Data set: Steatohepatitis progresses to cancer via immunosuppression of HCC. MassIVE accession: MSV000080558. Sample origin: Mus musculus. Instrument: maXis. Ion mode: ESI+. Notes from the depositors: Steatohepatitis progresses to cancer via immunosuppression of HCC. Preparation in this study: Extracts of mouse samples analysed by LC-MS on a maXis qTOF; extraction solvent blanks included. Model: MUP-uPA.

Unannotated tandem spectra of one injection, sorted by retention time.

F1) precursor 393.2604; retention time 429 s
# ++++ above 50% of base peak
393.2615
# +++ 20-50%
85.0272 / 335.2219 / 337.2450 / 378.2522
# ++ 5-20%
105.0733 / 110.0726 / 122.0288 / 132.0981 / 175.1479 / 199.0974 / 223.1625 / 333.2458 / 355.2632 / 371.2610 / 372.3159 / 374.2816 / 377.3080

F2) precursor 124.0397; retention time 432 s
# ++++ above 50% of base peak
124.0395
# + below 5%
96.0433

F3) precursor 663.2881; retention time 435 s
# ++++ above 50% of base peak
337.2754
# +++ 20-50%
155.0117 / 338.2786
# ++ 5-20%
229.0476 / 302.3061 / 309.0128 / 645.2850 / 661.4354 / 663.2906
# + below 5%
98.9850 / 173.0254 / 243.0882 / 329.2337

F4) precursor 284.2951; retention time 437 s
# ++++ above 50% of base peak
284.2970
# ++ 5-20%
81.0676 / 95.0810 / 107.0874 / 109.1011 / 111.1067 / 147.1128 / 173.1370 / 174.9852 / 177.0863 / 184.0745 / 205.1895 / 254.1682 / 254.2837 / 256.2631 / 267.1453 / 282.2883
# + below 5%
99.1181

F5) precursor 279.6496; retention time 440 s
# ++++ above 50% of base peak
82.0686 / 109.1011 / 163.1219 / 167.0240 / 167.0433 / 180.9534 / 181.0283 / 181.0457 / 184.0761 / 187.0798 / 210.9677 / 213.9529 / 222.1170 / 240.1024 / 245.1176 / 266.1852 / 275.7701 / 277.1262

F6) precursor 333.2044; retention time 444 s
# ++++ above 50% of base peak
333.2042
# ++ 5-20%
97.0673 / 292.2323 / 314.2988 / 331.3013
# + below 5%
108.0914 / 112.0875 / 120.0540 / 126.0230 / 136.0560 / 149.1003 / 155.1796 / 173.9321 / 220.1192 / 225.2260 / 236.1477 / 316.2003 / 328.9825

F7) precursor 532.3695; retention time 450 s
# ++++ above 50% of base peak
532.3685
# ++ 5-20%
201.0704
# + below 5%
81.0677 / 95.0862 / 107.0855 / 137.1329 / 155.0839 / 156.0507 / 199.0560 / 202.0735 / 213.1239 / 226.1393 / 243.0916 / 260.1189 / 261.1189 / 361.2696 / 515.3372 / 529.3109

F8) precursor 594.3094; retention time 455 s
# ++++ above 50% of base peak
197.0824
# +++ 20-50%
594.3083
# ++ 5-20%
119.0879 / 121.1016 / 148.0079 / 151.0776 / 237.1193 / 275.1219 / 306.1761 / 344.1938 / 356.2008 / 398.2424 / 576.3091 / 591.3744 / 592.3406 / 592.3758 / 592.4919
# + below 5%
235.1016

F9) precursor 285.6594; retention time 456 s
# ++++ above 50% of base peak
104.1073 / 184.0755 / 277.1557
# +++ 20-50%
112.9896 / 136.9311 / 172.9526 / 180.9590 / 190.9599 / 198.9649 / 199.9727 / 200.2480 / 210.9662 / 214.9868 / 218.0676 / 228.9835 / 231.0208 / 274.1443 / 276.7894

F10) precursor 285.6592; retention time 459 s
# ++++ above 50% of base peak
268.3003
# +++ 20-50%
269.3043
# ++ 5-20%
80.0053 / 139.0325 / 167.0458 / 178.0745 / 184.0711 / 185.0768 / 190.9658 / 210.9724 / 225.1672 / 228.9756 / 258.0343 / 267.8176 / 268.0131 / 276.8964 / 277.1602 / 277.1870

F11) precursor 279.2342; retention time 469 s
# ++++ above 50% of base peak
118.9214 / 154.9433 / 184.0736 / 198.9711 / 228.9791 / 240.1024 / 261.1641 / 270.1685 / 279.2324
# +++ 20-50%
79.0527 / 105.0726 / 112.1119 / 131.0904 / 153.1385 / 190.9680 / 209.1541 / 233.1463 / 257.1475

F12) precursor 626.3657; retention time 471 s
# ++++ above 50% of base peak
286.0692 / 626.3682
# +++ 20-50%
292.3035
# ++ 5-20%
142.0259 / 155.0082 / 243.0311 / 287.0722 / 310.3120 / 390.2763 / 534.3199 / 535.3209
# + below 5%
234.9783 / 311.3105 / 624.3890

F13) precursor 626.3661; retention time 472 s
# ++++ above 50% of base peak
286.0697 / 626.3701
# +++ 20-50%
292.3030 / 534.3188
# ++ 5-20%
98.9849 / 155.0109 / 162.1144 / 207.0087 / 225.0208 / 243.0260 / 287.0718 / 310.3112 / 311.3236 / 329.3194 / 390.2873 / 516.3145 / 608.3431 / 624.4514

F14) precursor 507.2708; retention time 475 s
# ++++ above 50% of base peak
507.2694
# +++ 20-50%
184.0752 / 504.3421
# ++ 5-20%
104.1060 / 176.9918 / 195.0037 / 313.2754 / 339.2856 / 415.2071 / 445.2695 / 446.2768 / 505.3492
# + below 5%
125.0009 / 155.0102 / 314.2751 / 492.3377 / 504.2584 / 505.2456

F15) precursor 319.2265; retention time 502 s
# ++++ above 50% of base peak
319.2277
# + below 5%
97.1038 / 101.0042 / 106.0645 / 129.0697 / 131.0023 / 161.1383 / 173.1272 / 180.0245 / 209.1509 / 211.9429 / 226.9422 / 247.1977 / 280.1600 / 283.2391 / 283.9939 / 289.1579 / 295.1398

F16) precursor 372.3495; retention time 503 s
# ++++ above 50% of base peak
372.3533
# +++ 20-50%
310.3099
# ++ 5-20%
76.0728 / 81.0737 / 154.9435 / 199.1881 / 247.9943 / 253.1930 / 266.1402 / 292.1455 / 292.2947 / 298.3113 / 320.3784 / 328.3226 / 341.2448 / 352.3253 / 353.2504 / 355.2543

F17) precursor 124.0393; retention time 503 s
# ++++ above 50% of base peak
124.0389
# + below 5%
82.0577

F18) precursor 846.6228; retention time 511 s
# ++++ above 50% of base peak
546.3557
# +++ 20-50%
487.2823 / 547.3587
# ++ 5-20%
104.1076 / 341.3088 / 488.2850
# + below 5%
548.3621

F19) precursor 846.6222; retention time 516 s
# ++++ above 50% of base peak
546.3542
# +++ 20-50%
487.2816 / 547.3576
# ++ 5-20%
104.1070 / 488.2818
# + below 5%
341.3076 / 548.3630

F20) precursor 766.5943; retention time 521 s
# ++++ above 50% of base peak
466.3299
# +++ 20-50%
294.3168 / 467.3343
# ++ 5-20%
295.3187 / 312.3268 / 448.3188 / 468.3448

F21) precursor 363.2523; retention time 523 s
# ++++ above 50% of base peak
363.2515
# ++ 5-20%
149.1013
# + below 5%
83.0867 / 135.0816 / 189.1649 / 195.1259 / 198.0975 / 229.0495 / 242.0813 / 283.2688 / 287.2406 / 294.1873 / 317.1915 / 320.2904 / 327.1667 / 327.2724 / 335.2082 / 361.2394

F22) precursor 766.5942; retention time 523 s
# ++++ above 50% of base peak
466.3307
# +++ 20-50%
294.3181 / 467.3342
# ++ 5-20%
184.0744 / 295.3187 / 312.3261 / 425.3104 / 448.3206 / 468.3441 / 470.3260
# + below 5%
355.2604 / 469.3457

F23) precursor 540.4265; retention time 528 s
# ++++ above 50% of base peak
340.3230 / 540.4259
# +++ 20-50%
184.0757 / 283.2661 / 538.3896
# ++ 5-20%
123.1181 / 341.3237
# + below 5%
284.2616 / 300.2979 / 366.3268 / 523.4045 / 530.3543 / 537.3894 / 538.2997 / 538.8821

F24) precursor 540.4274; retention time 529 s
# ++++ above 50% of base peak
540.4261
# +++ 20-50%
184.0755 / 340.3244 / 538.3905
# ++ 5-20%
104.1061 / 123.1163 / 283.2647 / 284.2711 / 341.3261 / 538.3165
# + below 5%
125.0022 / 147.1186 / 355.3237 / 538.8714

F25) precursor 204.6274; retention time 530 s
# ++++ above 50% of base peak
149.0144 / 193.1170
# +++ 20-50%
131.0039 / 167.0226 / 184.1134 / 202.1238
# ++ 5-20%
79.0537 / 93.0673 / 95.0844 / 97.0890 / 112.9870 / 121.1013 / 135.1159 / 185.0304 / 185.0699 / 201.1094 / 201.1363 / 202.8127

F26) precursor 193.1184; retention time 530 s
# ++++ above 50% of base peak
95.0875 / 130.9991 / 135.0464 / 149.0149 / 149.1365 / 193.1202
# +++ 20-50%
86.9727 / 114.0934 / 115.0544 / 120.9610 / 134.9992 / 135.0256 / 137.0726 / 167.0229

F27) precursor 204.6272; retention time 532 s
# ++++ above 50% of base peak
149.0150 / 167.0242 / 193.1184
# +++ 20-50%
131.0018 / 184.1194
# ++ 5-20%
81.0657 / 83.0836 / 85.0928 / 97.0974 / 100.9956 / 119.0025 / 125.1312 / 129.0208 / 135.1175 / 151.0163 / 166.9861 / 172.0308 / 202.1246

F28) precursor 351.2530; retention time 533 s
# ++++ above 50% of base peak
351.2513
# ++ 5-20%
184.0754 / 349.2691
# + below 5%
112.1212 / 175.1461 / 182.9958 / 205.1668 / 264.2698 / 267.1664 / 271.2126 / 281.0286 / 312.1934 / 319.1877 / 329.2003 / 333.2384 / 333.7447 / 348.7510 / 349.7452

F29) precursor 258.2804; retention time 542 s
# ++++ above 50% of base peak
258.2799
# ++ 5-20%
119.0826 / 175.0470 / 190.0985 / 217.0564 / 224.0939 / 228.1032 / 241.1022 / 241.1791 / 245.0947 / 246.1043 / 249.2580
# + below 5%
109.0990

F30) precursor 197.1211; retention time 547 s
# ++++ above 50% of base peak
149.0115
# +++ 20-50%
131.0021 / 167.0237 / 197.1222
# ++ 5-20%
83.0839 / 85.0627 / 93.0699 / 95.0850 / 96.0893 / 107.0832 / 119.0010 / 123.1137 / 127.1178 / 133.0948 / 147.1160 / 152.0782 / 161.0800 / 185.1071

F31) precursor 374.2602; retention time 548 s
# ++++ above 50% of base peak
374.2595
# +++ 20-50%
337.2082
# ++ 5-20%
95.0853 / 131.0018 / 149.0124 / 245.2270 / 263.2402 / 319.1963 / 337.2758 / 338.2183
# + below 5%
79.0529 / 109.1017 / 151.1482 / 167.0254 / 206.1240 / 243.1454 / 320.1994 / 355.2681

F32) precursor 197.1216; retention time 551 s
# ++++ above 50% of base peak
131.0007 / 149.0093 / 197.1210
# +++ 20-50%
109.1007 / 167.0254
# ++ 5-20%
81.0668 / 91.0479 / 93.0691 / 112.0884 / 112.9937 / 116.9850 / 119.0857 / 122.1037 / 133.1019 / 149.1371 / 172.9790 / 175.1448 / 185.0422

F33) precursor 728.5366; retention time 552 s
# ++++ above 50% of base peak
377.2680
# +++ 20-50%
374.2602 / 374.7614 / 551.3978
# ++ 5-20%
337.2069 / 375.2640 / 378.2705 / 551.8995 / 552.4011

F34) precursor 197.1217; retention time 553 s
# ++++ above 50% of base peak
131.0028 / 149.0139 / 197.1213
# +++ 20-50%
95.0845 / 167.0240
# ++ 5-20%
81.0640 / 83.0836 / 98.9723 / 109.0846 / 109.1002 / 116.9857 / 131.0867 / 143.1346 / 147.1196 / 149.1385 / 153.0083 / 185.0334 / 193.1578

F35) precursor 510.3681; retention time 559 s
# ++++ above 50% of base peak
142.0278 / 341.3089 / 369.3488 / 510.3644
# +++ 20-50%
374.2553
# ++ 5-20%
123.1195 / 203.1758 / 279.2419 / 337.2003 / 370.3555 / 374.7535 / 375.2593 / 477.3101 / 492.3400 / 507.3136 / 507.3678 / 508.2836 / 508.3759

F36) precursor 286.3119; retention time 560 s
# ++++ above 50% of base peak
286.3152
# ++ 5-20%
97.0994 / 102.0656 / 138.1366 / 139.0100 / 184.0500 / 220.1371 / 221.1957 / 284.1705 / 284.3280
# + below 5%
161.1317

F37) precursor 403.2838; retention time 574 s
# ++++ above 50% of base peak
403.2821
# ++ 5-20%
401.2823 / 401.3356
# + below 5%
109.0629 / 118.0808 / 120.0819 / 130.0456 / 157.1305 / 162.0226 / 166.0853 / 199.1527 / 203.1812 / 287.2108 / 293.2968 / 298.2601 / 299.2684 / 350.7573 / 388.2584

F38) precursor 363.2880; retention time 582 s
# ++++ above 50% of base peak
363.2890
# ++ 5-20%
112.0254 / 209.1696 / 223.0464 / 231.1407 / 245.1521 / 331.2256 / 339.2222 / 357.2349 / 361.2789
# + below 5%
79.0575 / 84.0880 / 109.1026 / 111.0964 / 151.1012 / 243.1182 / 291.1364 / 346.1243

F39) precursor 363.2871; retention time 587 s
# ++++ above 50% of base peak
363.2880
# ++ 5-20%
151.0978 / 339.2219 / 361.2742
# + below 5%
131.0018 / 140.0699 / 151.0665 / 167.0758 / 174.9849 / 201.0036 / 208.1420 / 221.2289 / 223.0513 / 239.0517 / 250.0582 / 344.7318 / 347.2892 / 357.1026

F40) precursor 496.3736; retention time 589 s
# ++++ above 50% of base peak
494.3596 / 496.3782
# +++ 20-50%
140.0702 / 322.3471 / 340.3582 / 493.3270
# ++ 5-20%
137.1317 / 147.1193 / 155.0112 / 168.1012 / 173.0203 / 257.1324 / 283.1825 / 323.3516 / 426.3737 / 451.3073 / 475.3799 / 494.4100

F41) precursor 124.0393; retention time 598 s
# ++++ above 50% of base peak
124.0391
# ++ 5-20%
83.0621

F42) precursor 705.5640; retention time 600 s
# ++++ above 50% of base peak
184.0748 / 349.2732
# +++ 20-50%
350.3018 / 379.2836
# ++ 5-20%
345.2403 / 351.3063 / 703.5748
# + below 5%
185.0780 / 380.2869

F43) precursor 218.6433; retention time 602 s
# ++++ above 50% of base peak
207.1351 / 217.1051
# +++ 20-50%
149.0108 / 167.0215
# ++ 5-20%
97.1018 / 113.1026 / 125.0704 / 131.0016 / 137.1022 / 153.0083 / 193.1995 / 198.1237 / 203.1444
# + below 5%
135.1143

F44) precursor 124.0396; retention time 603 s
# ++++ above 50% of base peak
124.0398
# + below 5%
82.0692

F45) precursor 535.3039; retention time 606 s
# ++++ above 50% of base peak
535.3049
# ++ 5-20%
86.0943 / 141.0926 / 397.3724 / 532.3697 / 533.3877
# + below 5%
171.1345 / 184.0717 / 215.0828 / 282.2794 / 328.2109 / 361.2682 / 379.2815 / 489.3326 / 491.3042 / 497.2799 / 510.7247 / 533.3325

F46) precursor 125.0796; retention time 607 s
# ++++ above 50% of base peak
84.9596

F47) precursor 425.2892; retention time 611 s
# ++++ above 50% of base peak
425.2896
# ++ 5-20%
165.0900
# + below 5%
95.0851 / 107.0866 / 138.1023 / 149.0968 / 159.0943 / 183.0420 / 216.7709 / 219.1367 / 259.1719 / 300.2902 / 301.2274 / 318.2512 / 339.1297 / 364.0686 / 423.1734 / 423.2275

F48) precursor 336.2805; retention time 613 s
# ++++ above 50% of base peak
336.2805
# +++ 20-50%
205.1478
# ++ 5-20%
93.0546 / 131.0037 / 149.0161 / 174.9946 / 196.1443 / 224.1600 / 255.2855 / 264.0833 / 271.2056 / 289.2501 / 315.2300 / 317.2341 / 317.2592 / 317.3109 / 319.7001
# + below 5%
202.0227

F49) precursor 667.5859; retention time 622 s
# ++++ above 50% of base peak
351.2889
# +++ 20-50%
339.2881
# ++ 5-20%
352.2934
# + below 5%
353.3021

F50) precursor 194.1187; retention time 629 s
# ++++ above 50% of base peak
194.1207
# ++ 5-20%
85.0983 / 111.1146 / 124.0818 / 135.0420 / 135.0914 / 136.0494 / 151.0986 / 177.1712
# + below 5%
152.0858

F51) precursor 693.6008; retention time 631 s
# ++++ above 50% of base peak
351.2889 / 365.3040
# +++ 20-50%
352.2918
# ++ 5-20%
366.3072
# + below 5%
363.2892

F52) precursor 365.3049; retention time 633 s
# ++++ above 50% of base peak
365.3042
# ++ 5-20%
363.2886

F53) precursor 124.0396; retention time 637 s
# ++++ above 50% of base peak
124.0397
# + below 5%
78.0327

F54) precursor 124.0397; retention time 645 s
# ++++ above 50% of base peak
124.0398
# + below 5%
78.0305

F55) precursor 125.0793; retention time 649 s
# ++++ above 50% of base peak
125.0811
# ++ 5-20%
118.9687

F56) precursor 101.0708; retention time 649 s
# ++++ above 50% of base peak
101.0714
# + below 5%
89.0003

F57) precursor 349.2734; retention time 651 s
# ++++ above 50% of base peak
349.2726
# ++ 5-20%
347.3006
# + below 5%
149.0974 / 175.1444 / 184.0743 / 189.0069 / 204.8901 / 215.1039 / 305.2511 / 310.2705 / 320.3037 / 332.3277 / 333.1986 / 333.2776

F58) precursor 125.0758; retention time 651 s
# ++++ above 50% of base peak
83.0589 / 115.9616 / 116.9744

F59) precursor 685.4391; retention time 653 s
# ++++ above 50% of base peak
685.4364
# ++ 5-20%
355.2621 / 683.4921 / 683.5686
# + below 5%
171.1177 / 190.1669 / 223.1708 / 233.2303 / 281.2507 / 319.2330 / 353.2452 / 409.7894 / 429.2921 / 440.1995 / 659.7155 / 682.5233 / 683.0779 / 683.4208

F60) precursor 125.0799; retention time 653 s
# ++++ above 50% of base peak
125.0838
# +++ 20-50%
116.9728
# ++ 5-20%
80.0476 / 114.9503

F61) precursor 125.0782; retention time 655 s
# ++++ above 50% of base peak
78.0332 / 103.9393 / 115.9702
# +++ 20-50%
116.9728

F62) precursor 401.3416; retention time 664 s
# ++++ above 50% of base peak
401.3369
# ++ 5-20%
80.0614 / 175.1128 / 185.0977 / 185.1412 / 193.1965 / 281.2299 / 283.2402 / 299.2878 / 303.1698 / 321.1773 / 356.3503 / 365.3278 / 381.3147 / 383.3409 / 390.7728 / 399.2729 / 399.3973

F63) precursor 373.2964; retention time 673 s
# ++++ above 50% of base peak
373.3001
# +++ 20-50%
205.0395
# ++ 5-20%
131.0004 / 145.9722 / 147.1134 / 148.9745 / 162.0201 / 166.9626 / 168.9829 / 169.0033 / 191.0255 / 218.0478 / 219.0240 / 239.2887 / 313.2245
# + below 5%
175.0298 / 184.9979 / 204.0364

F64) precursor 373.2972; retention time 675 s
# ++++ above 50% of base peak
373.3003
# ++ 5-20%
85.1019 / 130.9623 / 136.9513 / 159.0033 / 163.9901 / 166.9721 / 187.0310 / 191.0230 / 191.0458 / 193.0184 / 204.0085 / 205.0410 / 219.0582 / 254.1440 / 266.1801 / 269.2694 / 355.2737

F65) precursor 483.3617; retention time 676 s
# ++++ above 50% of base peak
483.3661
# +++ 20-50%
324.2743
# ++ 5-20%
140.0697 / 172.0797 / 266.2850 / 325.2752 / 380.3514 / 480.5452
# + below 5%
114.0387 / 239.2422 / 282.2794 / 290.2908 / 307.2458 / 381.3613 / 480.3745 / 481.3246 / 481.3681 / 481.7003

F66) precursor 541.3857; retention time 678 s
# ++++ above 50% of base peak
541.3861
# ++ 5-20%
290.1954 / 300.2860 / 301.3023 / 525.3938 / 539.3780 / 539.4378
# + below 5%
144.9568 / 149.0030 / 175.0806 / 202.0908 / 219.0500 / 370.2343 / 371.8109 / 439.3793 / 493.3021 / 538.4018 / 539.3276

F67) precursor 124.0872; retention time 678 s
# ++++ above 50% of base peak
124.0870
# + below 5%
116.9719

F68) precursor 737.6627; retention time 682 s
# ++++ above 50% of base peak
393.3369
# +++ 20-50%
184.0752 / 367.3188 / 394.3388
# ++ 5-20%
368.3210 / 734.5718 / 735.5773

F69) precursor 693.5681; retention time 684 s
# ++++ above 50% of base peak
693.5647
# ++ 5-20%
355.2615 / 373.2745 / 391.2903 / 691.4495
# + below 5%
135.1162 / 161.1371 / 187.1484 / 207.1373 / 232.1111 / 283.2569 / 319.2428 / 356.2708 / 374.2762 / 601.5140 / 655.5444 / 690.5268 / 691.6109

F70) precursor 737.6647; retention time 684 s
# ++++ above 50% of base peak
184.0757 / 393.3362
# +++ 20-50%
367.3199 / 394.3425 / 734.5668
# ++ 5-20%
124.9989 / 185.0787 / 368.3258 / 735.5728

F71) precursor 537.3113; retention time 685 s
# ++++ above 50% of base peak
537.3130
# ++ 5-20%
300.2918 / 535.3564
# + below 5%
107.0855 / 177.1188 / 197.0852 / 247.1386 / 282.2840 / 283.2799 / 284.3003 / 356.2994 / 367.3220 / 467.2571 / 517.4627 / 519.3790 / 520.3772 / 534.4653 / 535.3989

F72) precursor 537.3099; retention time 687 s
# ++++ above 50% of base peak
537.3157
# +++ 20-50%
300.2904
# ++ 5-20%
282.2873 / 284.2921
# + below 5%
133.1032 / 141.9474 / 147.1190 / 150.1400 / 188.0480 / 215.0813 / 285.2224 / 290.1940 / 454.3106 / 499.3512 / 519.3580 / 522.4193 / 534.4437 / 535.3127

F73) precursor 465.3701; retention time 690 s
# ++++ above 50% of base peak
465.3705
# ++ 5-20%
156.9634 / 162.1124 / 355.3043 / 425.3376 / 463.3579
# + below 5%
113.1104 / 119.0895 / 161.0961 / 229.0805 / 249.1344 / 310.0415 / 377.3073 / 413.3049 / 422.4731 / 432.1239 / 435.3578 / 439.2147

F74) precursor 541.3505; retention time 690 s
# ++++ above 50% of base peak
541.3508
# +++ 20-50%
234.0879 / 282.2811 / 300.2914
# ++ 5-20%
301.2941 / 538.3141 / 539.3952
# + below 5%
80.9481 / 191.1112 / 235.0940 / 254.2938 / 284.2907 / 337.8523 / 420.4095 / 487.3147 / 509.3448 / 512.5779 / 539.3055
